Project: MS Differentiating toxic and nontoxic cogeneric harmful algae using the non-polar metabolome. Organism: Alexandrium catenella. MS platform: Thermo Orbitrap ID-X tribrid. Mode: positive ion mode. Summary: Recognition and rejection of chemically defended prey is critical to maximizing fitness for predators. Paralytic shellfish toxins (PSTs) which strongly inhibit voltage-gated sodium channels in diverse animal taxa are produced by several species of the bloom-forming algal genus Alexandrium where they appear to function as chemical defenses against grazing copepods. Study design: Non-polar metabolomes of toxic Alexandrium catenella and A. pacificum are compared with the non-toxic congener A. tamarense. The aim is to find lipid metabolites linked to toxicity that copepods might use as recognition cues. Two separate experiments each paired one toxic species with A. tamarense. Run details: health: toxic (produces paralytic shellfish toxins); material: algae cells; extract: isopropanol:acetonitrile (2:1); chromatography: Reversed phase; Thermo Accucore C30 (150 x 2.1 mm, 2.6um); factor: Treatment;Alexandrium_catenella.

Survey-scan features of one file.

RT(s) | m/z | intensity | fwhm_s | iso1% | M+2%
77 | 362.975 | 3.9e5 | 3 | 15 | 19
77 | 484.348 | 4.1e5 | 2 | 27 | -
78 | 440.322 | 4.1e5 | 3 | 24 | -
79 | 492.353 | 1.7e6 | 3 | 32 | -
80 | 697.341 | 1.8e6 | 3 | 39 | 6
80 | 304.285 | 8.6e5 | 4 | 22 | -
80 | 596.437 | 8.5e5 | 4 | 34 | -
80 | 640.463 | 4.5e5 | 4 | 36 | -
80 | 720.417 | 4.4e5 | 3 | 45 | -
80 | 304.300 | 2.5e6 | 3 | 24 | 4
80 | 508.384 | 1.3e6 | 4 | 29 | -
80 | 552.411 | 1.1e6 | 4 | 33 | 5
80 | 464.358 | 1.1e6 | 4 | 25 | -
80 | 958.552 | 7.4e5 | 4 | 58 | 18
80 | 510.343 | 6.8e5 | 3 | 33 | -
80 | 420.332 | 4.5e5 | 4 | 26 | -
80 | 492.389 | 3.8e5 | 4 | 27 | -
81 | 448.363 | 3.9e5 | 4 | 29 | -
85 | 297.326 | 1.2e6 | 3 | 21 | -
85 | 500.335 | 6.3e5 | 3 | 20 | -
85 | 514.350 | 4.5e5 | 3 | 25 | -
86 | 1043.555 | 1.1e6 | 3 | 64 | 20
86 | 257.190 | 8.7e5 | 3 | 16 | -
86 | 493.280 | 7.7e5 | 4 | 26 | -
86 | 511.290 | 7.4e5 | 3 | 26 | -
86 | 458.288 | 6.3e5 | 3 | 28 | -
86 | 536.358 | 3.8e5 | 4 | 33 | -
86 | 556.348 | 3.3e6 | 3 | 32 | 5
86 | 349.237 | 2.7e6 | 3 | 22 | 3
87 | 1053.722 | 1.0e6 | 3 | 56 | 18
87 | 664.385 | 9.8e5 | 4 | 43 | 8
87 | 354.984 | 4.0e5 | 4 | 14 | 15
87 | 692.416 | 2.9e6 | 4 | 43 | 9
87 | 629.347 | 5.8e5 | 4 | 51 | 10
88 | 637.229 | 4.7e5 | 3 | 37 | -
88 | 586.416 | 4.6e5 | 3 | 36 | -
88 | 542.390 | 5.9e5 | 3 | 23 | -
89 | 498.364 | 4.8e5 | 3 | 27 | -
90 | 718.401 | 2.1e6 | 3 | 39 | 7
91 | 506.369 | 1.1e6 | 3 | 30 | -
